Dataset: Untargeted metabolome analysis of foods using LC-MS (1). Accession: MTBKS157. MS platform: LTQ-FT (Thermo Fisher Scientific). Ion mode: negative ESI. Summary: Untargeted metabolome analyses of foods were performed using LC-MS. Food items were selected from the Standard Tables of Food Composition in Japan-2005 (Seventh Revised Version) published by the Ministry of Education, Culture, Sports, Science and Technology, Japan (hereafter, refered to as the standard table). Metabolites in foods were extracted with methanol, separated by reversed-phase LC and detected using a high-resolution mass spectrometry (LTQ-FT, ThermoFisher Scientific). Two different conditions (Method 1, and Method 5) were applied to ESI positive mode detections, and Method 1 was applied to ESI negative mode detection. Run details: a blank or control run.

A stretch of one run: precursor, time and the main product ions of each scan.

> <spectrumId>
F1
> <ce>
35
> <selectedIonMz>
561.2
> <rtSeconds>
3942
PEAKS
198.0 = 12
283.3 = 4
298.3 = 7
346.4 = 7
358.8 = 8
403.4 = 6
407.9 = 6
419.0 = 14
430.0 = 4
444.2 = 5
462.4 = 15
471.7 = 3
492.3 = 10
494.0 = 3
497.2 = 9
505.1 = 3
509.2 = 5
514.4 = 20
515.1 = 53
516.3 = 9
524.3 = 10
525.4 = 7
530.1 = 4
532.8 = 4
533.8 = 5
538.7 = 14
541.1 = 4
542.9 = 100
END

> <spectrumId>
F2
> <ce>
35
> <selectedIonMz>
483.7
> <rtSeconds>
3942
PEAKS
180.7 = 3
202.9 = 3
255.4 = 7
311.0 = 10
314.2 = 10
336.1 = 4
361.4 = 14
373.0 = 4
388.1 = 19
395.8 = 27
405.3 = 7
415.9 = 5
421.1 = 9
425.5 = 6
429.5 = 4
431.3 = 3
433.9 = 3
437.2 = 30
438.2 = 7
439.2 = 12
440.1 = 21
446.4 = 6
448.0 = 100
455.6 = 3
465.2 = 54
466.0 = 20
468.0 = 5
474.7 = 18
END

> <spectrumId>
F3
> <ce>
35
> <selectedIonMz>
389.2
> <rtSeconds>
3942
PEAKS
144.8 = 4
191.1 = 5
201.3 = 5
214.9 = 5
236.0 = 3
243.5 = 4
245.0 = 5
247.1 = 9
275.3 = 7
289.5 = 5
292.9 = 24
294.0 = 7
295.3 = 4
303.4 = 4
309.4 = 4
311.5 = 5
321.9 = 8
327.2 = 3
328.3 = 6
334.2 = 4
343.0 = 34
344.9 = 8
347.2 = 5
353.2 = 19
355.1 = 4
370.6 = 18
371.3 = 100
372.1 = 4
END

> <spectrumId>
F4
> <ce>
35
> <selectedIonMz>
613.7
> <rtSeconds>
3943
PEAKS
301.1 = 8
341.2 = 13
357.3 = 14
405.3 = 8
415.5 = 9
421.1 = 17
423.0 = 10
469.5 = 8
485.1 = 9
511.5 = 11
529.9 = 16
541.0 = 17
542.2 = 12
544.9 = 13
546.0 = 13
555.3 = 15
566.8 = 18
567.7 = 77
569.3 = 26
575.1 = 17
577.3 = 22
578.5 = 18
579.5 = 11
586.9 = 28
587.6 = 28
590.1 = 19
595.3 = 100
596.1 = 13
END

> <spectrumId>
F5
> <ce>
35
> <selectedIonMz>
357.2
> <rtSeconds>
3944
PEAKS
157.1 = 1
185.1 = 1
199.2 = 2
201.1 = 1
213.4 = 1
243.3 = 2
257.3 = 2
269.2 = 3
271.3 = 3
273.0 = 2
277.6 = 1
285.1 = 6
286.2 = 1
299.3 = 4
311.2 = 12
313.1 = 4
315.2 = 1
319.3 = 2
321.4 = 2
323.3 = 7
337.0 = 1
339.3 = 100
340.1 = 2
341.3 = 12
342.3 = 3
END

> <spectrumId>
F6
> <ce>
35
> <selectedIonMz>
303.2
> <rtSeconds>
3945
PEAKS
257.1 = 2
259.1 = 1
267.3 = 2
285.2 = 100
287.3 = 4
END

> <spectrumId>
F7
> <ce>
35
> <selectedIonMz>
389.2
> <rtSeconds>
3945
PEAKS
173.1 = 7
191.1 = 8
199.1 = 9
203.8 = 6
229.4 = 7
261.2 = 12
275.3 = 10
279.1 = 9
289.3 = 21
293.0 = 35
301.1 = 24
303.2 = 6
317.2 = 14
320.3 = 7
325.3 = 8
329.3 = 12
334.4 = 9
337.1 = 16
339.1 = 7
343.3 = 76
345.2 = 27
353.1 = 50
359.2 = 8
360.9 = 10
370.7 = 37
371.5 = 100
372.5 = 7
374.5 = 8
END

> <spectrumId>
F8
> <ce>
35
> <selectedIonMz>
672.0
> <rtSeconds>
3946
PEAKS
338.0 = 49
365.5 = 19
469.8 = 9
473.1 = 19
477.1 = 18
543.9 = 37
575.5 = 36
587.4 = 22
597.8 = 24
604.1 = 15
609.1 = 17
616.4 = 28
625.9 = 63
626.6 = 15
628.4 = 26
635.6 = 10
636.3 = 43
642.0 = 26
642.7 = 17
648.6 = 100
651.2 = 13
652.4 = 19
653.5 = 57
654.2 = 59
655.5 = 26
656.9 = 22
END

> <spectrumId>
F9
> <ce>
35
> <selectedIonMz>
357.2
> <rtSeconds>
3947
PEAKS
181.1 = 1
203.4 = 2
213.3 = 3
222.1 = 2
229.2 = 2
255.0 = 2
257.1 = 2
266.9 = 1
269.2 = 4
271.2 = 4
273.1 = 5
285.3 = 2
294.6 = 1
297.2 = 5
311.0 = 13
311.8 = 2
313.0 = 6
313.8 = 4
319.1 = 3
320.0 = 1
320.9 = 1
322.1 = 3
323.4 = 14
335.3 = 2
339.3 = 100
341.4 = 15
343.4 = 2
348.1 = 2
END

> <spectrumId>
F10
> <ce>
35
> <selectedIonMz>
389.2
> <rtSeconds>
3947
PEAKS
157.0 = 4
158.8 = 3
199.1 = 4
219.2 = 4
223.0 = 3
227.0 = 9
247.1 = 5
257.1 = 8
261.0 = 8
271.3 = 5
275.2 = 8
289.3 = 14
293.1 = 8
309.2 = 4
321.0 = 3
325.3 = 24
329.4 = 8
339.4 = 8
343.0 = 25
344.9 = 7
346.9 = 9
353.4 = 12
361.9 = 3
362.6 = 4
371.3 = 100
372.0 = 14
375.1 = 4
380.0 = 6
END

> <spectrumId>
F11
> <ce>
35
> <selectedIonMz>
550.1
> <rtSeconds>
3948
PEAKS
187.2 = 9
200.1 = 5
201.9 = 22
218.0 = 6
219.9 = 70
256.1 = 6
260.1 = 4
279.8 = 7
358.2 = 5
365.2 = 3
407.0 = 6
454.2 = 99
455.8 = 5
458.0 = 8
465.1 = 5
477.8 = 3
487.0 = 6
488.0 = 11
503.5 = 17
504.3 = 7
506.1 = 6
512.3 = 6
514.1 = 100
514.8 = 3
521.5 = 7
527.6 = 4
532.0 = 52
549.8 = 3
END

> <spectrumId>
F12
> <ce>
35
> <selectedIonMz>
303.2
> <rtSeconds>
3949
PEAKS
241.3 = 2
259.4 = 4
260.3 = 2
267.3 = 1
285.3 = 100
287.2 = 2
END
